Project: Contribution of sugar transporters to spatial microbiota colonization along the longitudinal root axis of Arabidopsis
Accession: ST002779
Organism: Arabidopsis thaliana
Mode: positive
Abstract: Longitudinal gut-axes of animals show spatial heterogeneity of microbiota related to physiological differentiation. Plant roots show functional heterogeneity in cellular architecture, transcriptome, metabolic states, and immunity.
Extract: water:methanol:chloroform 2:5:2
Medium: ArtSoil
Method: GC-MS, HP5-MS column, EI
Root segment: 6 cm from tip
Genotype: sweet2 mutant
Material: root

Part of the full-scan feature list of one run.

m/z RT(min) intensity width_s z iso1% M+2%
221.0 11.06 2.9e3 2 - - -
340.9 11.06 1.8e3 2 1 34 -
115.0 11.10 3.7e3 2 - - -
171.1 11.10 2.7e3 3 - - -
228.1 11.10 2.0e3 2 - - -
61.0 11.10 4.2e3 2 - - -
89.0 11.10 2.2e3 2 - - -
124.1 11.10 1.6e3 2 - - -
96.1 11.11 1.1e4 2 - - -
113.1 11.11 8.8e3 2 1 15 -
72.1 11.11 8.8e3 2 - - -
132.0 11.11 8.1e3 2 - - -
121.1 11.11 7.2e3 2 1 11 20
95.1 11.11 7.0e3 2 - - -
70.0 11.11 6.6e3 2 - - -
71.0 11.11 5.7e3 2 - - -
87.0 11.11 5.1e3 2 - - -
116.0 11.11 4.6e3 2 - - -
185.1 11.11 3.9e3 2 1 21 -
137.0 11.11 3.8e3 2 - - -
128.1 11.11 3.5e3 2 - - -
130.0 11.11 3.4e3 2 - - -
67.1 11.11 3.2e3 2 - - -
101.0 11.11 3.0e3 2 - - -
81.0 11.11 2.8e3 2 - - -
171.0 11.11 2.6e3 2 - - -
93.0 11.11 2.6e3 2 - - -
227.1 11.11 2.4e3 2 - - -
105.0 11.11 2.3e3 2 - - -
107.0 11.11 1.9e3 2 - - -
68.1 11.11 1.7e3 2 - - -
187.0 11.11 1.3e3 2 - - -
201.1 11.11 8.3e3 2 1 18 6
173.0 11.11 7.5e3 2 - - -
172.1 11.11 3.1e3 2 - - -
146.0 11.11 2.9e3 3 - - -
82.1 11.11 2.8e3 2 - - -
91.0 11.11 2.3e3 3 - - -
199.0 11.11 1.4e3 2 - - -
191.1 11.12 1.0e4 2 1 22 12
208.0 11.12 3.9e3 2 - - -
244.1 11.13 1.7e3 2 - - -
174.1 11.14 8.3e3 2 - - -
175.1 11.14 2.2e3 2 - - -
142.1 11.15 2.8e3 4 - - -
268.0 11.15 1.4e3 2 - - -
101.9 11.15 1.4e3 3 - - -
349.1 11.15 2.6e3 2 - - -
267.0 11.15 3.6e3 2 - - -
369.1 11.15 2.6e3 2 1 29 19
217.1 11.16 2.7e3 2 - - -
205.0 11.16 1.7e3 2 - - -
340.9 11.17 1.6e3 3 1 37 -
221.0 11.18 3.5e3 3 - - -
114.1 11.20 2.6e3 2 - - -
143.0 11.22 2.8e3 2 - - -
176.1 11.23 9.2e3 2 1 16 9
128.1 11.23 4.6e3 2 - - -
61.0 11.23 2.1e3 5 - - -
222.9 11.23 1.4e3 2 - - -
160.0 11.24 1.6e3 2 - - -
142.0 11.24 2.2e3 3 - - -
188.1 11.24 9.3e3 2 - - -
202.1 11.24 9.2e3 2 1 22 29
117.0 11.24 6.3e3 3 - - -
216.0 11.24 3.8e3 2 - - -
306.1 11.24 3.3e3 2 1 27 15
189.0 11.24 2.7e3 3 - - -
292.1 11.24 2.6e3 2 - - -
70.0 11.24 2.5e3 3 - - -
334.1 11.24 2.0e3 2 1 30 15
163.0 11.24 2.0e3 2 - - -
190.0 11.24 1.5e3 2 - - -
245.0 11.24 1.3e3 2 - - -
172.1 11.25 1.8e3 2 - - -
102.0 11.25 1.6e3 4 - - -
141.0 11.25 1.5e3 3 - - -
133.0 11.26 6.5e3 3 - - -
72.1 11.26 4.1e3 3 - - -
121.6 11.26 4.6e3 2 - - -
140.0 11.26 3.1e3 2 - - -
154.0 11.26 2.2e3 2 - - -
214.0 11.26 2.2e3 2 - - -
107.8 11.26 1.3e3 2 - - -
93.3 11.27 1.6e3 2 - - -
228.0 11.27 1.6e3 2 - - -
253.0 11.27 2.5e3 66 - - -
237.0 11.27 1.5e3 2 - - -
170.0 11.27 1.3e3 3 - - -
276.1 11.28 2.1e3 2 1 27 -
186.0 11.28 2.5e3 2 - - -
254.0 11.28 1.4e3 3 - - -
297.1 11.28 1.8e3 2 1 30 -
198.0 11.29 1.3e3 2 - - -
139.0 11.29 1.3e3 3 - - -
114.0 11.32 2.0e3 2 - - -
100.0 11.32 8.1e3 2 - - -
246.1 11.32 7.2e3 2 - - -
146.1 11.32 3.9e3 2 - - -
144.8 11.32 2.7e3 2 - - -
217.0 11.32 2.4e3 2 - - -
86.0 11.32 1.2e4 2 - - -
216.1 11.32 7.4e3 2 - - -
143.0 11.32 7.2e3 2 - - -
172.1 11.32 5.5e3 2 - - -
142.0 11.32 5.4e3 2 - - -
130.0 11.32 5.2e3 2 - - -
144.2 11.32 3.2e3 2 - - -
247.1 11.32 2.2e3 2 - - -
68.0 11.32 1.7e3 2 - - -
102.0 11.32 1.6e3 2 - - -
219.0 11.32 1.4e3 2 - - -
221.0 11.33 2.7e3 2 - - -
214.0 11.33 2.3e3 2 - - -
71.0 11.34 2.8e3 6 - - -
144.0 11.37 4.7e3 2 - - -
201.1 11.37 3.5e3 3 - - -
109.1 11.38 9.8e3 2 - - -
72.0 11.38 3.8e3 3 - - -
185.0 11.38 2.4e3 2 - - -
110.0 11.38 2.2e3 3 - - -
145.0 11.38 2.0e3 3 - - -
139.1 11.38 1.2e4 2 1 15 21
132.0 11.38 8.3e3 2 - - -
85.1 11.38 4.0e3 2 - - -
116.0 11.38 3.6e3 2 - - -
61.0 11.38 2.4e3 3 - - -
228.1 11.38 2.0e3 2 - - -
121.0 11.38 1.9e3 2 - - -
252.0 11.38 1.7e3 2 - - -
81.0 11.38 1.5e3 3 - - -
125.0 11.38 1.4e3 2 - - -
131.0 11.38 1.2e4 3 - - -
143.0 11.38 1.1e4 2 - - -
216.1 11.38 8.3e3 2 - - -
95.0 11.38 5.0e3 2 - - -
96.0 11.38 4.6e3 2 - - -
87.0 11.38 3.9e3 2 - - -
129.0 11.38 3.8e3 2 - - -
67.0 11.38 1.9e3 3 - - -
82.0 11.38 1.6e3 2 - - -
89.0 11.38 1.6e3 3 - - -
217.1 11.39 5.2e3 2 1 23 -
121.0 11.39 1.9e3 2 - - -
211.0 11.39 1.5e3 2 - - -
101.0 11.39 2.3e3 3 - - -
257.1 11.39 1.9e3 2 - - -
171.0 11.39 5.0e3 2 - - -
199.0 11.39 1.6e3 2 - - -
100.0 11.40 3.0e3 3 - - -
172.0 11.40 1.9e3 1 - - -
206.0 11.40 1.5e3 2 - - -
329.1 11.40 1.4e3 2 1 35 -
135.0 11.45 1.6e3 3 - - -
165.0 11.45 1.5e3 2 - - -
145.0 11.45 1.3e3 2 - - -
221.1 11.46 5.7e3 2 1 23 14
115.0 11.46 4.0e3 2 - - -
128.0 11.46 3.0e3 2 - - -
235.1 11.46 2.2e3 2 1 18 -
192.0 11.46 1.3e3 2 - - -
175.1 11.46 4.1e3 2 1 22 -
91.0 11.46 3.8e3 2 - - -
205.0 11.46 3.0e3 2 - - -
151.0 11.46 2.8e3 2 - - -
124.1 11.46 2.1e3 2 - - -
107.0 11.46 2.1e3 4 - - -
177.0 11.46 1.8e3 2 - - -
143.0 11.46 1.8e3 2 - - -
163.0 11.46 1.8e3 2 - - -
116.0 11.46 1.6e3 3 - - -
161.0 11.46 1.5e3 2 - - -
189.0 11.46 1.5e3 2 - - -
219.1 11.46 1.3e3 2 - - -
191.1 11.46 5.2e3 2 - - -
247.1 11.46 4.7e3 2 1 27 21
129.0 11.46 4.0e3 3 - - -
81.0 11.46 2.7e3 2 - - -
105.0 11.46 2.5e3 3 - - -
179.0 11.46 2.4e3 2 - - -
233.1 11.46 2.1e3 2 - - -
95.0 11.46 2.0e3 2 - - -
120.0 11.46 1.9e3 2 - - -
146.1 11.47 2.0e3 2 - - -
243.1 11.47 3.0e3 2 - - -
245.0 11.48 1.7e3 2 - - -
211.0 11.51 2.4e3 2 - - -
327.1 11.51 2.4e3 2 1 35 21
93.0 11.51 1.5e3 11 - - -
342.1 11.51 1.2e4 2 1 35 18
292.1 11.52 2.1e3 2 - - -
220.0 11.52 1.3e3 2 - - -
205.0 11.53 1.4e3 2 - - -
447.1 11.53 1.4e3 2 - - -
83.1 11.53 4.9e3 2 - - -
217.0 11.53 1.8e3 3 - - -
231.1 11.54 2.7e3 2 - - -
317.1 11.54 2.1e3 2 - - -
201.0 11.54 1.4e3 2 - - -
191.0 11.55 3.5e3 3 - - -
